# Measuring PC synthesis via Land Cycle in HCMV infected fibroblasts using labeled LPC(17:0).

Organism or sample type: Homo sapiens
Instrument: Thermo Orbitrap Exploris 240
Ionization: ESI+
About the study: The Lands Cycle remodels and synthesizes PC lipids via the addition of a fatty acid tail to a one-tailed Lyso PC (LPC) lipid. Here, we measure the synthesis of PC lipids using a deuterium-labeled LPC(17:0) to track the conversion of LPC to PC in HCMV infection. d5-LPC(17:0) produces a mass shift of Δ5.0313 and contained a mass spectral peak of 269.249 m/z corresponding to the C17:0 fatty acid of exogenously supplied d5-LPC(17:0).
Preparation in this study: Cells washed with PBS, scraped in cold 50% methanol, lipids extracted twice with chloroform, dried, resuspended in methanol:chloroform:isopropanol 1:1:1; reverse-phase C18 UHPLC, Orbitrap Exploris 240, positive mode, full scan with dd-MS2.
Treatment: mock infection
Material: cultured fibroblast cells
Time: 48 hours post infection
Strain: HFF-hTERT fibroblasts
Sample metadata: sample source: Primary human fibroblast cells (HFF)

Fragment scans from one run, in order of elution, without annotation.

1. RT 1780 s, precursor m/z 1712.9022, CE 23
{"mz_array": [738.399,1590.329,242.122,656.782,571.942,231.630,207.239,667.400,191.718],
 "intensity_array": [100,97,97,88,87,87,83,82,82]}

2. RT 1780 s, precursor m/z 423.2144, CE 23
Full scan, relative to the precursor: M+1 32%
{"mz_array": [369.166,286.953,251.973,139.078,110.896,273.050,303.722],
 "intensity_array": [100,92,88,88,87,85,79]}

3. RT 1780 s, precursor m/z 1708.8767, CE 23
{"mz_array": [816.400,1097.405,974.081,214.030,163.764],
 "intensity_array": [100,96,95,88,83]}

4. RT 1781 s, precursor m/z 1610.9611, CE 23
{"mz_array": [228.936,297.016,1010.479,689.538,296.255,264.712,261.198],
 "intensity_array": [100,88,82,80,79,79,74]}

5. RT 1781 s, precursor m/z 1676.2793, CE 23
{"mz_array": [202.089,537.237,157.570,162.437,605.679,201.365,227.100,400.176,208.398,1507.849,173.542,289.870,796.915],
 "intensity_array": [100,71,70,69,66,65,65,64,63,62,61,58,58]}

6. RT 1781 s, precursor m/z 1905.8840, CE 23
{"mz_array": [1295.849,675.368,633.418,178.024,362.453],
 "intensity_array": [100,93,92,83,83]}

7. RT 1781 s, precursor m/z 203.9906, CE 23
{"mz_array": [203.991,52.018,140.098,103.966],
 "intensity_array": [100,12,12,11]}

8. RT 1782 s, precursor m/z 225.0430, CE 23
{"mz_array": [225.043,175.045,137.176,63.023,87.935],
 "intensity_array": [100,31,27,27,25]}

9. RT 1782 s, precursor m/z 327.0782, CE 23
{"mz_array": [327.079,131.016,282.317,308.162],
 "intensity_array": [100,30,29,26]}

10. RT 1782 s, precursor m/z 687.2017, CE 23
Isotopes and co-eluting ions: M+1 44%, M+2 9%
{"mz_array": [431.086,432.088,430.087,358.069,361.028,357.070,356.069,403.389,360.027,169.796,112.030,116.846,428.220,216.008,636.926,333.316],
 "intensity_array": [100,92,40,39,39,34,33,28,25,25,23,23,23,22,22,21]}

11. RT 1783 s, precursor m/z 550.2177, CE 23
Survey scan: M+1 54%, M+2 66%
{"mz_array": [203.086,59.084,85.924,157.088,192.170],
 "intensity_array": [100,19,18,18,17]}

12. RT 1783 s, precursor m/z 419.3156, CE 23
{"mz_array": [202.066,167.145,52.947,280.889,86.089,283.091,103.896,287.760,158.941,321.278,237.215],
 "intensity_array": [100,87,79,72,71,70,69,68,68,67,61]}

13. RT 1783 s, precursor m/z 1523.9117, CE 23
{"mz_array": [202.066,175.662,216.537,219.076,219.953,310.948,344.137,193.718,208.473,374.553],
 "intensity_array": [100,82,76,72,70,69,68,64,64,62]}

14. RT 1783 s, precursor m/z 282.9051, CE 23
{"mz_array": [202.089,212.231,230.952,129.946],
 "intensity_array": [100,60,58,50]}

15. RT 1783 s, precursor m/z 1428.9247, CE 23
{"mz_array": [673.912,159.887,915.785,300.203,1189.730,353.877,171.158,230.980,471.016,1137.516,204.767,365.924,471.071,445.731,180.822],
 "intensity_array": [100,95,92,89,88,88,87,83,83,82,81,81,77,73,73]}

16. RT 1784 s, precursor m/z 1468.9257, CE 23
{"mz_array": [1440.586,324.082,553.004,188.427],
 "intensity_array": [100,98,98,93]}

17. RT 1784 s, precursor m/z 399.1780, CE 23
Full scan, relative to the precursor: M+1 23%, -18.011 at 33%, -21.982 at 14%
{"mz_array": [399.178,57.461,78.377,200.485,246.099,248.711,76.785,72.374,52.862,140.640,240.679,72.446,179.568,232.585,56.799,72.490],
 "intensity_array": [100,3,3,3,3,3,3,3,2,2,2,2,2,2,2,2]}

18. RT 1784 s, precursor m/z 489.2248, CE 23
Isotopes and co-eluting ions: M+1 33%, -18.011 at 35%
{"mz_array": [489.225,315.012,247.071,114.874,88.886,216.129,230.838,277.028],
 "intensity_array": [100,8,8,7,7,7,7,6]}

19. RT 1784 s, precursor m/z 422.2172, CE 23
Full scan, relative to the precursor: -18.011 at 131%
{"mz_array": [263.254,165.194,129.028,260.002,156.893],
 "intensity_array": [100,96,90,85,83]}

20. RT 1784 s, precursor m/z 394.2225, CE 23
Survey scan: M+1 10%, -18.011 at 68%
{"mz_array": [110.930,232.220,80.072,66.885,51.062,54.017],
 "intensity_array": [100,92,89,87,86,82]}

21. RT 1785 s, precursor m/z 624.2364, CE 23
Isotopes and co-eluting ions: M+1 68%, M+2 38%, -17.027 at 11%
{"mz_array": [239.096,201.830,475.805,93.131,259.039,72.045],
 "intensity_array": [100,96,92,85,84,80]}

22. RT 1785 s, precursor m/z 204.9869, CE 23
{"mz_array": [204.987,88.978,160.011,59.004,144.119,81.042],
 "intensity_array": [100,22,10,10,9,9]}

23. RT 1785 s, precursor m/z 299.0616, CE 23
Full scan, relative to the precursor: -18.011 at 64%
{"mz_array": [202.066,78.063,76.019,267.021,225.127],
 "intensity_array": [100,58,57,52,50]}

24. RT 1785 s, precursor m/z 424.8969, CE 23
{"mz_array": [245.137,65.945,64.043],
 "intensity_array": [100,99,98]}

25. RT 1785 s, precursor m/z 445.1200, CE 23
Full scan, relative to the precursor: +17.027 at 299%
{"mz_array": [359.029,250.262,69.065,198.796,141.849,276.260,214.055,77.995],
 "intensity_array": [100,75,63,62,61,60,58,58]}

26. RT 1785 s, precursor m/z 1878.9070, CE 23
{"mz_array": [202.089,1640.270,1451.951,854.569,1832.611,269.219,304.012,254.073],
 "intensity_array": [100,67,63,62,61,59,59,57]}

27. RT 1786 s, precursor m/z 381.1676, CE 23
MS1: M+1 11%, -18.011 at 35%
{"mz_array": [381.167,75.018,250.831,83.938,132.057,329.032,328.212,378.007,280.928],
 "intensity_array": [100,8,7,7,6,6,6,6,6]}

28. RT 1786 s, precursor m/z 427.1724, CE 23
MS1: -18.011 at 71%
{"mz_array": [427.172,386.040,157.041,53.999,60.975],
 "intensity_array": [100,19,18,17,16]}

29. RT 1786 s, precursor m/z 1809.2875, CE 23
{"mz_array": [1305.830,510.646,346.327,190.734,958.562,267.433,316.391,171.185],
 "intensity_array": [100,97,92,90,89,84,83,82]}

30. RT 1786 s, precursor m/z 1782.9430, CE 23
{"mz_array": [1707.575,1073.781,182.396,435.673,1022.409,358.833,822.602,626.808,989.113,180.799],
 "intensity_array": [100,83,77,73,72,72,71,71,70,65]}

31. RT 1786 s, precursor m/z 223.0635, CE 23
{"mz_array": [223.063,96.997,164.999,205.190,60.032],
 "intensity_array": [100,17,16,14,14]}

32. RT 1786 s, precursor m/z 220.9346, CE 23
{"mz_array": [90.977,152.117,192.024,165.055,179.107,176.171,190.816],
 "intensity_array": [100,21,20,20,19,18,17]}

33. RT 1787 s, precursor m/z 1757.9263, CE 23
{"mz_array": [649.985],
 "intensity_array": [100]}

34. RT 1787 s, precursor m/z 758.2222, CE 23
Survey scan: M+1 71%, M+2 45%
{"mz_array": [299.062,429.088,503.107,415.036,359.029,355.070,281.051,239.095,221.085,167.056,149.045,225.043,295.104,758.225,341.019,733.378,686.725,97.063,169.792,274.316,128.044,91.010],
 "intensity_array": [100,74,67,53,51,40,33,28,22,19,18,10,10,8,6,6,5,5,5,5,5,5]}

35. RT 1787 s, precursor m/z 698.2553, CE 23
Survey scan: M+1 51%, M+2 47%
{"mz_array": [295.103,369.122,239.095,88.978,691.209,135.079,579.650,198.170,514.397,146.951],
 "intensity_array": [100,76,72,44,38,37,34,34,33,32]}

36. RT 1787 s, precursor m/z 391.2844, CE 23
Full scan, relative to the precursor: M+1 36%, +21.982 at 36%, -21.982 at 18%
{"mz_array": [202.066,383.021,95.996,272.860,73.999,245.937],
 "intensity_array": [100,63,58,54,53,51]}

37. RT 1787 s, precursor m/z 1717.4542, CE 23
{"mz_array": [595.218,206.103,1248.353,307.703,448.614,694.931,1262.886,455.293,1060.226,489.235,200.971],
 "intensity_array": [100,97,95,93,93,91,90,88,86,83,79]}

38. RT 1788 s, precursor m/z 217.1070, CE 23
{"mz_array": [217.107,102.044,116.942,152.026,48.927],
 "intensity_array": [100,21,20,20,19]}

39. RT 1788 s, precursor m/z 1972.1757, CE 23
{"mz_array": [1441.120,312.887,496.187,620.011,234.042,316.339,278.004,227.035,631.394,243.419,246.696],
 "intensity_array": [100,83,79,76,76,76,76,74,73,70,64]}

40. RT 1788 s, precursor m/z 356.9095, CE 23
{"mz_array": [168.881,287.008,187.213,71.958],
 "intensity_array": [100,97,93,81]}

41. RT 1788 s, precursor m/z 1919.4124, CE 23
{"mz_array": [650.544,525.829,426.472,1496.533,278.595,252.488,209.269,1046.636,259.953,1012.316,374.746,414.954,397.239],
 "intensity_array": [100,96,92,91,83,81,80,80,79,78,76,76,75]}

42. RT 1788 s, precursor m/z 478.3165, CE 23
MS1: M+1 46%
{"mz_array": [59.895,201.214,252.997,166.114],
 "intensity_array": [100,90,83,81]}

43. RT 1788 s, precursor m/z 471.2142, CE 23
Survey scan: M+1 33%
{"mz_array": [471.216,104.065,339.931,142.908],
 "intensity_array": [100,27,20,19]}

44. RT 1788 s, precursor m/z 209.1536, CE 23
{"mz_array": [135.080,209.153,99.894],
 "intensity_array": [100,33,7]}

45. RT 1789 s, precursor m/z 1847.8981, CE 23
{"mz_array": [1237.179,807.037,468.973,302.584,813.305],
 "intensity_array": [100,87,82,80,77]}

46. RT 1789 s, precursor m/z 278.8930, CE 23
{"mz_array": [102.961,187.938,109.037,141.011,110.008,105.121],
 "intensity_array": [100,97,96,96,85,83]}

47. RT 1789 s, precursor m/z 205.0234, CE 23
{"mz_array": [205.023,88.978,75.086,118.055],
 "intensity_array": [100,22,9,9]}

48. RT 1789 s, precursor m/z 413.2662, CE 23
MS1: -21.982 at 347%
{"mz_array": [413.267,109.017,114.149,73.052,91.062,265.032],
 "intensity_array": [100,22,22,20,20,20]}

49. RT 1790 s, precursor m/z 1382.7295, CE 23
{"mz_array": [1098.827,1128.717,163.138,574.052,178.902,397.938,256.721,298.812,314.842],
 "intensity_array": [100,87,87,79,78,77,77,76,75]}

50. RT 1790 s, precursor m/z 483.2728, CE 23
{"mz_array": [254.865,427.361,142.972,54.996,72.035],
 "intensity_array": [100,97,94,93,79]}

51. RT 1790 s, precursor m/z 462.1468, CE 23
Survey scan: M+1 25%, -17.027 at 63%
{"mz_array": [334.173,221.838,179.169,116.001,123.883,112.124],
 "intensity_array": [100,97,89,87,86,82]}
